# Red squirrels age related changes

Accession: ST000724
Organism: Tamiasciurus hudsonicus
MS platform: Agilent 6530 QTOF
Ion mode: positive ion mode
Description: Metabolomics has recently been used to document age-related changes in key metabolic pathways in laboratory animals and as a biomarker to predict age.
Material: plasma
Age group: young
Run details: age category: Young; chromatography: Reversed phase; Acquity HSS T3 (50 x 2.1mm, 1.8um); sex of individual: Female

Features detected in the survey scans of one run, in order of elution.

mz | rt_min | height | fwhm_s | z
435.190 | 21.94 | 6.5e3 | 4 | -
437.186 | 21.94 | 3.0e3 | 4 | -
249.034 | 21.94 | 2.3e3 | 4 | -
167.071 | 21.95 | 4.2e3 | 6 | -
433.259 | 21.95 | 2.8e3 | 4 | -
735.450 | 21.95 | 2.6e3 | 5 | -
255.292 | 21.95 | 2.5e3 | 3 | -
309.218 | 21.97 | 4.4e3 | 5 | -
126.984 | 21.98 | 5.5e3 | 11 | -
277.215 | 21.98 | 4.0e3 | 10 | -
158.999 | 21.99 | 5.5e3 | 11 | -
281.241 | 21.99 | 3.4e3 | 5 | -
129.980 | 21.99 | 2.7e3 | 20 | -
467.315 | 21.99 | 2.5e3 | 4 | -
283.231 | 22.00 | 9.2e3 | 3 | -
468.751 | 22.00 | 3.2e3 | 3 | -
261.240 | 22.00 | 2.2e3 | 4 | -
270.279 | 22.01 | 7.6e3 | 3 | -
371.231 | 22.01 | 3.5e3 | 4 | -
703.164 | 22.01 | 2.1e3 | 3 | -
288.635 | 22.01 | 9.8e3 | 4 | 2
487.324 | 22.01 | 5.4e3 | 4 | -
539.315 | 22.01 | 5.3e3 | 3 | 2
600.282 | 22.01 | 5.1e3 | 3 | 1
604.294 | 22.01 | 4.9e3 | 4 | 1
289.633 | 22.01 | 4.4e3 | 4 | 2
292.261 | 22.01 | 3.3e3 | 3 | -
548.302 | 22.01 | 2.1e3 | 3 | -
305.246 | 22.02 | 6.8e3 | 5 | 1
287.633 | 22.02 | 5.4e3 | 4 | 2
263.200 | 22.02 | 3.0e3 | 7 | -
287.134 | 22.02 | 2.6e3 | 3 | -
184.073 | 22.02 | 2.3e3 | 3 | -
394.327 | 22.03 | 3.5e3 | 3 | -
104.107 | 22.03 | 3.3e3 | 5 | -
407.227 | 22.03 | 2.3e3 | 3 | -
260.640 | 22.04 | 9.4e3 | 3 | -
500.278 | 22.04 | 8.2e3 | 3 | -
258.623 | 22.04 | 5.8e3 | 3 | -
300.633 | 22.04 | 3.1e3 | 3 | -
373.403 | 22.04 | 2.7e3 | 3 | -
74.097 | 22.04 | 2.4e3 | 6 | -
366.268 | 22.04 | 2.1e3 | 3 | -
568.338 | 22.05 | 7.2e3 | 4 | 1
172.975 | 22.05 | 2.9e3 | 11 | -
71.086 | 22.05 | 2.3e3 | 6 | -
382.272 | 22.06 | 1.1e4 | 5 | 1
182.983 | 22.06 | 5.2e3 | 11 | -
270.624 | 22.06 | 4.6e3 | 4 | -
531.349 | 22.06 | 3.9e3 | 5 | -
328.203 | 22.06 | 3.7e3 | 3 | -
347.229 | 22.06 | 2.7e3 | 4 | -
195.120 | 22.06 | 2.6e3 | 5 | -
305.239 | 22.06 | 9.5e3 | 3 | -
524.276 | 22.06 | 6.1e3 | 4 | -
363.305 | 22.06 | 4.9e3 | 6 | 1
324.227 | 22.06 | 4.2e3 | 2 | -
380.335 | 22.06 | 4.1e3 | 5 | 1
365.248 | 22.06 | 2.3e3 | 3 | -
526.296 | 22.07 | 5.0e3 | 3 | -
140.961 | 22.07 | 4.5e3 | 11 | -
425.252 | 22.07 | 4.4e3 | 7 | -
97.969 | 22.07 | 3.2e3 | 21 | -
724.437 | 22.07 | 2.1e3 | 4 | -
306.248 | 22.07 | 2.1e3 | 8 | -
116.986 | 22.08 | 7.4e3 | 11 | -
158.012 | 22.08 | 2.5e3 | 10 | -
291.228 | 22.08 | 2.1e3 | 5 | -
311.222 | 22.09 | 7.1e3 | 4 | -
110.009 | 22.09 | 3.4e3 | 11 | -
368.260 | 22.09 | 2.6e3 | 9 | -
407.336 | 22.10 | 8.6e3 | 5 | 1
167.013 | 22.10 | 6.2e3 | 11 | -
337.231 | 22.10 | 5.8e3 | 2 | -
239.151 | 22.10 | 4.0e3 | 5 | -
345.179 | 22.10 | 3.9e3 | 2 | -
671.575 | 22.10 | 3.2e3 | 5 | 1
398.362 | 22.10 | 2.8e3 | 2 | -
255.232 | 22.10 | 2.7e3 | 7 | -
515.277 | 22.10 | 2.5e3 | 4 | -
491.292 | 22.10 | 2.3e3 | 4 | -
299.258 | 22.11 | 1.1e4 | 3 | 1
399.223 | 22.11 | 7.9e3 | 2 | -
367.158 | 22.11 | 4.9e3 | 3 | -
455.269 | 22.11 | 4.4e3 | 6 | -
535.320 | 22.11 | 3.6e3 | 5 | -
189.620 | 22.11 | 2.8e3 | 3 | -
313.271 | 22.11 | 2.7e3 | 2 | -
369.247 | 22.11 | 2.5e3 | 3 | -
223.146 | 22.11 | 2.4e3 | 5 | -
369.348 | 22.11 | 2.3e3 | 9 | -
492.321 | 22.11 | 2.2e3 | 5 | 2
457.273 | 22.11 | 2.2e3 | 4 | -
511.312 | 22.11 | 2.1e3 | 3 | -
245.161 | 22.11 | 4.9e3 | 4 | -
307.235 | 22.11 | 4.3e3 | 3 | -
375.251 | 22.11 | 4.1e3 | 4 | 1
283.177 | 22.11 | 3.5e3 | 5 | -
176.594 | 22.11 | 3.0e3 | 2 | -
674.402 | 22.11 | 2.4e3 | 4 | -
600.281 | 22.12 | 6.3e3 | 5 | -
866.521 | 22.12 | 6.1e3 | 4 | -
886.501 | 22.12 | 4.1e3 | 4 | -
884.525 | 22.12 | 2.8e3 | 8 | -
602.282 | 22.12 | 2.5e3 | 6 | -
579.339 | 22.12 | 2.4e3 | 5 | -
862.540 | 22.12 | 2.3e3 | 10 | -
872.553 | 22.12 | 2.3e3 | 9 | -
594.269 | 22.12 | 2.2e3 | 4 | -
696.392 | 22.12 | 2.1e3 | 3 | -
604.295 | 22.13 | 8.1e3 | 4 | -
415.748 | 22.13 | 7.5e3 | 2 | -
104.107 | 22.13 | 6.6e3 | 7 | -
610.311 | 22.13 | 3.9e3 | 4 | 1
281.645 | 22.13 | 3.6e3 | 3 | -
329.166 | 22.13 | 3.0e3 | 4 | -
615.266 | 22.13 | 2.8e3 | 3 | -
836.488 | 22.13 | 2.7e3 | 3 | -
580.350 | 22.13 | 2.1e3 | 3 | -
880.480 | 22.13 | 2.1e3 | 4 | 1
289.633 | 22.14 | 1.1e4 | 4 | 2
801.988 | 22.14 | 8.6e3 | 3 | 2
495.389 | 22.14 | 8.1e3 | 5 | -
550.304 | 22.14 | 7.2e3 | 3 | 2
807.966 | 22.14 | 6.6e3 | 3 | 2
546.798 | 22.14 | 5.4e3 | 3 | -
806.965 | 22.14 | 3.9e3 | 3 | 2
576.270 | 22.14 | 3.1e3 | 4 | -
290.632 | 22.14 | 2.6e3 | 3 | -
810.979 | 22.15 | 9.3e3 | 3 | 2
560.298 | 22.15 | 8.3e3 | 4 | 2
559.299 | 22.15 | 6.3e3 | 3 | 2
558.298 | 22.15 | 6.1e3 | 4 | 2
401.750 | 22.15 | 5.8e3 | 3 | -
547.801 | 22.15 | 5.0e3 | 3 | -
814.492 | 22.15 | 4.6e3 | 3 | -
819.966 | 22.15 | 4.3e3 | 3 | 2
605.291 | 22.15 | 3.6e3 | 5 | -
429.780 | 22.15 | 3.5e3 | 5 | -
271.659 | 22.15 | 3.5e3 | 4 | -
818.959 | 22.15 | 2.6e3 | 3 | 2
531.325 | 22.15 | 2.3e3 | 2 | 2
810.466 | 22.15 | 2.2e3 | 3 | -
806.468 | 22.15 | 2.2e3 | 3 | -
459.330 | 22.15 | 2.2e3 | 2 | -
814.987 | 22.15 | 2.1e3 | 2 | -
556.443 | 22.16 | 1.1e4 | 5 | 1
590.323 | 22.16 | 6.8e3 | 4 | 1
300.634 | 22.16 | 5.1e3 | 4 | -
998.625 | 22.16 | 4.7e3 | 3 | -
563.813 | 22.16 | 3.3e3 | 3 | -
299.633 | 22.16 | 3.1e3 | 4 | -
561.798 | 22.16 | 2.9e3 | 3 | -
823.479 | 22.16 | 2.7e3 | 3 | -
634.370 | 22.16 | 2.5e3 | 4 | 1
562.804 | 22.16 | 2.2e3 | 3 | -
778.455 | 22.16 | 2.9e3 | 2 | -
301.631 | 22.16 | 2.6e3 | 5 | -
605.423 | 22.17 | 1.1e4 | 5 | 1
258.624 | 22.17 | 6.3e3 | 4 | -
399.356 | 22.17 | 5.6e3 | 3 | 1
654.397 | 22.17 | 4.5e3 | 3 | 1
600.468 | 22.17 | 4.4e3 | 5 | 1
530.295 | 22.17 | 3.7e3 | 2 | 2
789.975 | 22.17 | 2.5e3 | 2 | -
527.311 | 22.18 | 9.6e3 | 3 | -
419.277 | 22.18 | 8.4e3 | 4 | 1
864.507 | 22.18 | 5.3e3 | 12 | 1
676.381 | 22.18 | 3.8e3 | 4 | 1
536.303 | 22.18 | 3.3e3 | 2 | 2
860.525 | 22.18 | 2.4e3 | 9 | -
525.285 | 22.18 | 2.2e3 | 3 | -
578.274 | 22.18 | 2.1e3 | 6 | -
399.220 | 22.19 | 9.5e3 | 3 | 1
868.530 | 22.19 | 7.4e3 | 4 | 1
576.281 | 22.19 | 4.2e3 | 2 | -
722.425 | 22.19 | 4.2e3 | 6 | 1
276.635 | 22.19 | 4.0e3 | 3 | 2
649.447 | 22.19 | 3.9e3 | 5 | -
240.101 | 22.19 | 3.1e3 | 3 | -
534.340 | 22.19 | 3.1e3 | 3 | -
275.635 | 22.19 | 2.6e3 | 3 | -
720.412 | 22.19 | 2.6e3 | 13 | -
277.633 | 22.19 | 2.2e3 | 2 | -
515.812 | 22.19 | 2.1e3 | 2 | -
184.075 | 22.19 | 2.1e3 | 5 | -
866.514 | 22.20 | 1.1e4 | 5 | 1
844.531 | 22.20 | 6.1e3 | 8 | 1
846.547 | 22.20 | 5.2e3 | 11 | 1
718.428 | 22.20 | 4.0e3 | 5 | 1
339.226 | 22.20 | 3.5e3 | 6 | -
580.308 | 22.20 | 3.4e3 | 3 | 1
740.419 | 22.20 | 3.0e3 | 5 | -
760.430 | 22.20 | 2.8e3 | 4 | -
830.542 | 22.20 | 2.6e3 | 5 | -
265.249 | 22.20 | 2.6e3 | 5 | -
762.436 | 22.20 | 2.5e3 | 7 | -
728.411 | 22.20 | 2.3e3 | 3 | -
586.307 | 22.20 | 2.1e3 | 2 | -
333.267 | 22.21 | 7.0e3 | 3 | 1
